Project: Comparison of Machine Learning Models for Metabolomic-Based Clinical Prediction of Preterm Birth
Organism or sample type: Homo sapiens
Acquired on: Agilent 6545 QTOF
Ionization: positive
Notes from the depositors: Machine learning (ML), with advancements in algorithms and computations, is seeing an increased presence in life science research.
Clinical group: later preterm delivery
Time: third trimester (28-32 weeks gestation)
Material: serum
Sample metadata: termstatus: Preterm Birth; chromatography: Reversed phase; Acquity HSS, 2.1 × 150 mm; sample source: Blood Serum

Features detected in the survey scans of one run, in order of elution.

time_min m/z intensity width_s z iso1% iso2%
10.59 78.999 4.2e2 7 - - -
10.60 70.991 5.1e2 77 - - -
10.61 99.969 2.7e2 2 - - -
10.61 201.976 3.2e2 12 - - -
10.63 317.208 3.6e2 4 - - -
10.63 75.945 3.3e2 8 - - -
10.64 399.198 4.8e2 4 - - -
10.64 475.305 9.1e2 11 - - -
10.64 141.958 3.3e2 7 - - -
10.64 182.961 2.9e2 4 - - -
10.65 236.164 6.5e2 4 - - -
10.65 464.313 3.7e2 3 - - -
10.66 199.094 1.2e3 4 2 33 -
10.66 262.143 1.1e3 4 - - -
10.66 421.232 9.5e2 3 - - -
10.66 399.249 4.8e2 2 - - -
10.66 161.096 4.0e2 3 - - -
10.66 132.004 2.7e2 4 - - -
10.67 224.164 3.2e2 5 - - -
10.67 313.234 2.9e2 4 - - -
10.69 92.005 4.1e2 17 - - -
10.69 116.971 3.2e2 5 - - -
10.69 223.988 2.7e2 2 - - -
10.70 475.807 4.8e2 13 - - -
10.71 283.224 5.7e2 6 - - -
10.72 693.474 5.8e2 12 1 43 -
10.72 100.956 3.1e2 9 - - -
10.72 570.364 4.1e2 12 - - -
10.72 415.302 3.4e2 5 - - -
10.73 371.276 7.1e2 13 - - -
10.73 327.250 7.0e2 10 - - -
10.74 453.793 3.8e2 10 - - -
10.75 182.962 2.9e2 5 - - -
10.75 450.814 3.7e2 12 - - -
10.75 311.146 3.3e2 6 - - -
10.76 397.198 6.2e2 5 - - -
10.76 70.013 3.0e2 7 - - -
10.76 453.292 1.0e3 10 - - -
10.78 250.178 3.1e2 3 - - -
10.78 100.076 2.8e2 4 - - -
10.79 99.969 3.2e2 8 - - -
10.80 335.124 1.3e3 3 - - -
10.80 367.187 1.1e3 5 - - -
10.80 201.976 3.0e2 10 - - -
10.80 415.302 2.8e2 2 - - -
10.80 75.945 3.6e2 9 - - -
10.81 116.972 2.9e2 3 - - -
10.81 283.225 3.4e2 2 - - -
10.82 162.906 2.8e2 3 - - -
10.83 548.853 3.4e2 9 - - -
10.83 99.969 3.0e2 3 - - -
10.85 548.353 4.8e2 14 - - -
10.86 130.159 3.0e2 5 - - -
10.87 438.287 4.9e2 10 - - -
10.87 431.781 3.8e2 8 - - -
10.87 139.987 3.7e2 12 - - -
10.87 100.956 3.3e2 5 - - -
10.87 113.964 2.9e2 2 - - -
10.87 116.971 2.9e2 3 - - -
10.88 182.962 3.3e2 2 - - -
10.88 247.166 3.1e2 5 - - -
10.88 649.448 5.2e2 8 - - -
10.88 140.069 3.0e2 6 - - -
10.89 70.013 3.0e2 4 - - -
10.89 224.164 3.0e2 10 - - -
10.90 319.224 4.1e2 11 - - -
10.90 526.339 6.3e2 13 - - -
10.90 402.264 4.4e2 2 - - -
10.91 349.177 3.8e2 3 - - -
10.91 250.178 3.2e2 11 - - -
10.91 292.232 6.5e2 6 - - -
10.92 431.279 6.7e2 12 - - -
10.92 339.156 5.5e2 4 - - -
10.92 327.250 3.6e2 6 - - -
10.92 495.292 3.1e2 4 - - -
10.92 99.969 2.9e2 3 - - -
10.92 78.999 4.3e2 22 - - -
10.93 371.276 3.3e2 3 - - -
10.93 324.216 8.8e2 4 - - -
10.93 341.154 3.2e2 2 - - -
10.94 149.024 1.0e3 5 - - -
10.94 279.158 8.9e2 5 - - -
10.94 140.951 3.7e2 4 - - -
10.94 311.146 3.3e2 8 - - -
10.94 579.291 5.2e2 3 - - -
10.95 145.955 2.7e2 6 - - -
10.96 526.840 4.1e2 10 - - -
10.97 411.092 4.2e2 2 - - -
10.99 254.247 4.9e2 5 - - -
10.99 546.486 4.6e2 3 - - -
11.00 201.976 3.6e2 15 - - -
11.01 100.957 3.6e2 9 - - -
11.02 354.263 5.8e2 3 - - -
11.02 409.265 4.7e2 12 - - -
11.02 253.143 3.9e2 3 - - -
11.04 311.145 3.5e2 3 - - -
11.04 180.138 3.6e2 7 - - -
11.06 92.006 3.5e2 8 - - -
11.06 504.326 5.5e2 10 - - -
11.09 327.229 1.1e3 3 - - -
